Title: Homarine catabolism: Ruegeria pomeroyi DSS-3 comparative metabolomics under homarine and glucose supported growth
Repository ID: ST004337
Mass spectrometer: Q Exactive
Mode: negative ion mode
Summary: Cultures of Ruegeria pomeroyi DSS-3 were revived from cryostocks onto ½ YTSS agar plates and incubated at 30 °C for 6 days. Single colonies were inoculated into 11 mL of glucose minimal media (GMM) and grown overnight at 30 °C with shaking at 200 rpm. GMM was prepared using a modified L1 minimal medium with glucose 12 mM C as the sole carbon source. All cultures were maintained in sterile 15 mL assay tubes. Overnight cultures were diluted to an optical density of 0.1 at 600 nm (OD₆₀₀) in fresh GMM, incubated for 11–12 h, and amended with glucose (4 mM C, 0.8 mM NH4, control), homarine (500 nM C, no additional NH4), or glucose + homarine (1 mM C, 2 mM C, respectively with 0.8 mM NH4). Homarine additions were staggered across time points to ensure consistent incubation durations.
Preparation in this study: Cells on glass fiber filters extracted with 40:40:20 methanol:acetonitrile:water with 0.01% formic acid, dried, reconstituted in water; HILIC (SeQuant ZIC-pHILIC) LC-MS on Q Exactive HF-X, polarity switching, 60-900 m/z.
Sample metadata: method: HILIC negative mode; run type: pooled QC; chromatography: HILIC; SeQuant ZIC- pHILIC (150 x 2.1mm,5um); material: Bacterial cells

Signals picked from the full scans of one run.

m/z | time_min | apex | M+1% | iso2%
61.016 | 17.10 | 7.1e4 | - | -
90.970 | 17.12 | 3.0e5 | - | -
92.049 | 17.14 | 6.7e4 | - | -
122.035 | 17.15 | 1.3e5 | 7 | -
61.017 | 17.15 | 1.4e5 | - | -
96.976 | 17.15 | 1.2e5 | - | -
90.970 | 17.16 | 2.9e5 | - | -
122.035 | 17.17 | 1.3e5 | - | -
82.029 | 17.17 | 1.8e5 | - | -
134.035 | 17.17 | 1.2e5 | - | -
150.066 | 17.17 | 1.0e5 | - | -
157.051 | 17.17 | 1.0e5 | - | -
66.008 | 17.17 | 7.3e4 | - | -
74.023 | 17.17 | 6.5e4 | - | -
132.056 | 17.20 | 3.3e5 | - | -
121.051 | 17.20 | 1.5e5 | - | -
107.024 | 17.20 | 9.6e4 | - | -
107.043 | 17.20 | 8.8e4 | - | -
95.024 | 17.22 | 9.9e4 | - | -
93.008 | 17.22 | 6.5e4 | - | -
90.970 | 17.23 | 3.0e5 | - | -
86.023 | 17.24 | 1.4e5 | - | -
91.029 | 17.24 | 3.5e5 | - | -
136.050 | 17.24 | 1.7e5 | - | -
61.017 | 17.24 | 1.5e5 | - | -
105.045 | 17.24 | 1.4e5 | - | -
134.035 | 17.24 | 1.4e5 | - | -
137.034 | 17.24 | 6.7e4 | - | -
61.017 | 17.26 | 1.0e5 | - | -
61.016 | 17.28 | 7.4e4 | - | -
61.017 | 17.29 | 1.1e5 | - | -
81.044 | 17.30 | 3.3e5 | - | -
122.035 | 17.30 | 1.4e5 | - | -
90.970 | 17.30 | 3.0e5 | - | -
82.040 | 17.32 | 1.2e5 | - | -
81.045 | 17.33 | 3.2e5 | - | -
122.035 | 17.33 | 1.1e5 | - | -
61.017 | 17.33 | 8.1e4 | - | -
90.970 | 17.33 | 3.1e5 | - | -
95.979 | 17.34 | 1.5e5 | - | -
81.045 | 17.37 | 3.1e5 | - | -
92.024 | 17.37 | 1.9e5 | - | -
61.017 | 17.37 | 7.0e4 | - | -
76.969 | 17.37 | 2.4e5 | - | -
136.050 | 17.39 | 1.6e5 | - | -
138.066 | 17.39 | 6.8e4 | - | -
68.013 | 17.39 | 1.7e5 | - | -
109.076 | 17.40 | 7.0e4 | - | -
96.959 | 17.41 | 3.5e5 | - | -
96.976 | 17.41 | 1.0e5 | - | -
91.029 | 17.41 | 2.8e5 | - | -
132.056 | 17.42 | 3.7e5 | - | -
120.055 | 17.42 | 1.6e5 | 11 | -
131.035 | 17.42 | 1.3e5 | - | -
118.040 | 17.42 | 1.1e5 | - | -
95.024 | 17.42 | 1.0e5 | - | -
107.043 | 17.42 | 9.7e4 | - | -
121.040 | 17.42 | 7.2e4 | - | -
81.044 | 17.42 | 2.9e5 | - | -
123.055 | 17.42 | 1.1e5 | - | -
125.034 | 17.42 | 6.8e4 | - | -
61.017 | 17.43 | 1.8e5 | - | -
66.008 | 17.45 | 8.6e4 | - | -
81.044 | 17.45 | 3.2e5 | - | -
95.979 | 17.47 | 1.7e5 | - | -
96.959 | 17.48 | 3.4e5 | - | -
80.964 | 17.48 | 1.5e5 | - | -
61.017 | 17.50 | 1.2e5 | - | -
81.044 | 17.51 | 3.1e5 | - | -
105.045 | 17.51 | 1.6e5 | - | -
136.050 | 17.51 | 1.5e5 | - | -
122.035 | 17.51 | 1.5e5 | - | -
121.040 | 17.51 | 6.6e4 | - | -
86.023 | 17.52 | 1.4e5 | - | -
96.959 | 17.52 | 3.3e5 | - | -
76.969 | 17.52 | 2.5e5 | - | -
92.049 | 17.52 | 6.1e4 | - | -
81.044 | 17.53 | 3.3e5 | - | -
90.970 | 17.53 | 3.2e5 | - | -
61.016 | 17.53 | 1.0e5 | - | -
61.017 | 17.55 | 1.4e5 | - | -
86.023 | 17.55 | 1.3e5 | - | -
96.976 | 17.56 | 1.0e5 | - | -
122.035 | 17.57 | 1.5e5 | - | -
122.966 | 17.59 | 6.2e4 | - | -
96.959 | 17.59 | 3.1e5 | - | -
96.976 | 17.59 | 1.1e5 | - | -
61.017 | 17.59 | 1.5e5 | - | -
90.970 | 17.60 | 3.2e5 | - | -
120.055 | 17.62 | 1.4e5 | - | -
132.056 | 17.63 | 3.4e5 | - | -
81.045 | 17.63 | 3.3e5 | - | -
92.024 | 17.63 | 1.8e5 | - | -
122.035 | 17.63 | 1.7e5 | - | -
61.017 | 17.65 | 9.4e4 | - | -
100.984 | 17.65 | 9.5e4 | - | -
96.959 | 17.67 | 3.2e5 | - | -
214.081 | 17.68 | 6.6e4 | - | -
92.024 | 17.69 | 1.4e5 | 7 | -
96.959 | 17.70 | 3.3e5 | - | -
61.016 | 17.70 | 9.3e4 | - | -
61.016 | 17.74 | 1.3e5 | - | -
96.959 | 17.74 | 3.2e5 | - | -
61.017 | 17.76 | 1.5e5 | - | -
214.081 | 17.76 | 6.6e4 | - | -
91.021 | 17.76 | 8.7e4 | - | -
90.970 | 17.78 | 3.3e5 | - | -
92.024 | 17.79 | 1.9e5 | - | -
68.013 | 17.79 | 1.8e5 | - | -
214.080 | 17.80 | 8.7e4 | - | -
86.023 | 17.81 | 1.4e5 | - | -
100.984 | 17.81 | 9.6e4 | - | -
90.008 | 17.85 | 6.5e4 | - | -
98.948 | 17.86 | 6.9e4 | - | -
101.059 | 17.86 | 8.1e4 | - | -
74.023 | 17.86 | 6.6e4 | - | -
61.017 | 17.87 | 1.3e5 | - | -
118.040 | 17.87 | 1.1e5 | - | -
81.045 | 17.89 | 3.3e5 | - | -
98.023 | 17.89 | 1.5e5 | - | -
96.959 | 17.89 | 3.0e5 | - | -
141.000 | 17.90 | 6.0e4 | - | -
61.001 | 17.91 | 9.0e4 | - | -
61.017 | 17.92 | 1.4e5 | - | -
130.040 | 17.92 | 1.2e5 | - | -
128.034 | 17.92 | 6.6e4 | - | -
95.979 | 17.93 | 1.6e5 | - | -
120.055 | 17.93 | 1.5e5 | - | -
76.969 | 17.95 | 2.4e5 | - | -
88.003 | 17.95 | 6.3e4 | - | -
96.959 | 17.96 | 2.9e5 | - | -
97.039 | 17.96 | 7.4e4 | - | -
90.970 | 17.97 | 3.2e5 | - | -
132.056 | 17.98 | 3.2e5 | - | -
81.044 | 17.98 | 3.0e5 | - | -
92.024 | 17.98 | 1.7e5 | - | -
122.035 | 17.98 | 1.4e5 | - | -
66.008 | 17.98 | 8.2e4 | - | -
138.066 | 17.98 | 6.6e4 | - | -
108.019 | 17.98 | 6.4e4 | - | -
90.970 | 18.00 | 3.2e5 | - | -
82.029 | 18.00 | 2.0e5 | - | -
96.968 | 18.00 | 1.5e5 | - | -
107.043 | 18.00 | 8.9e4 | - | -
132.056 | 18.01 | 3.3e5 | - | -
122.035 | 18.01 | 1.4e5 | - | -
61.017 | 18.02 | 6.2e4 | - | -
90.970 | 18.03 | 3.2e5 | - | -
73.028 | 18.03 | 6.0e4 | - | -
132.056 | 18.04 | 3.2e5 | - | -
61.017 | 18.04 | 1.2e5 | - | -
96.976 | 18.05 | 8.9e4 | - | -
81.044 | 18.05 | 2.9e5 | - | -
96.959 | 18.06 | 2.8e5 | - | -
112.984 | 18.07 | 1.7e5 | - | -
61.017 | 18.08 | 1.4e5 | - | -
96.976 | 18.08 | 1.1e5 | - | -
76.969 | 18.12 | 2.2e5 | - | -
132.056 | 18.13 | 3.5e5 | - | -
90.970 | 18.13 | 3.4e5 | - | -
81.045 | 18.13 | 3.2e5 | - | -
98.023 | 18.13 | 1.6e5 | - | -
136.050 | 18.13 | 1.5e5 | 9 | -
122.035 | 18.13 | 1.1e5 | - | -
88.003 | 18.15 | 6.2e4 | - | -
96.959 | 18.16 | 2.8e5 | - | -
61.017 | 18.16 | 1.2e5 | - | -
95.979 | 18.18 | 1.4e5 | - | -
122.035 | 18.19 | 1.0e5 | - | -
81.044 | 18.21 | 3.2e5 | - | -
98.023 | 18.21 | 1.5e5 | - | -
86.023 | 18.21 | 1.4e5 | - | -
61.017 | 18.21 | 1.3e5 | - | -
76.969 | 18.21 | 2.1e5 | - | -
90.970 | 18.22 | 3.5e5 | - | -
81.045 | 18.22 | 2.8e5 | - | -
96.959 | 18.22 | 2.7e5 | - | -
96.968 | 18.22 | 1.4e5 | - | -
122.035 | 18.22 | 1.2e5 | - | -
61.017 | 18.24 | 1.3e5 | - | -
96.959 | 18.25 | 2.8e5 | - | -
112.984 | 18.25 | 1.7e5 | - | -
96.968 | 18.25 | 1.2e5 | - | -
61.017 | 18.27 | 1.3e5 | - | -
122.035 | 18.28 | 1.3e5 | - | -
96.959 | 18.29 | 2.8e5 | - | -
61.018 | 18.29 | 8.0e4 | - | -
96.968 | 18.30 | 1.5e5 | - | -
61.017 | 18.33 | 1.4e5 | - | -
81.045 | 18.34 | 3.1e5 | - | -
95.979 | 18.34 | 1.4e5 | - | -
122.035 | 18.34 | 1.3e5 | - | -
105.045 | 18.35 | 1.4e5 | - | -
96.959 | 18.37 | 2.8e5 | - | -
81.045 | 18.37 | 3.0e5 | - | -
61.016 | 18.39 | 9.3e4 | - | -
101.023 | 18.40 | 7.4e4 | - | -
143.914 | 18.40 | 7.2e4 | - | -
90.970 | 18.40 | 3.3e5 | - | -
132.056 | 18.41 | 2.9e5 | - | -
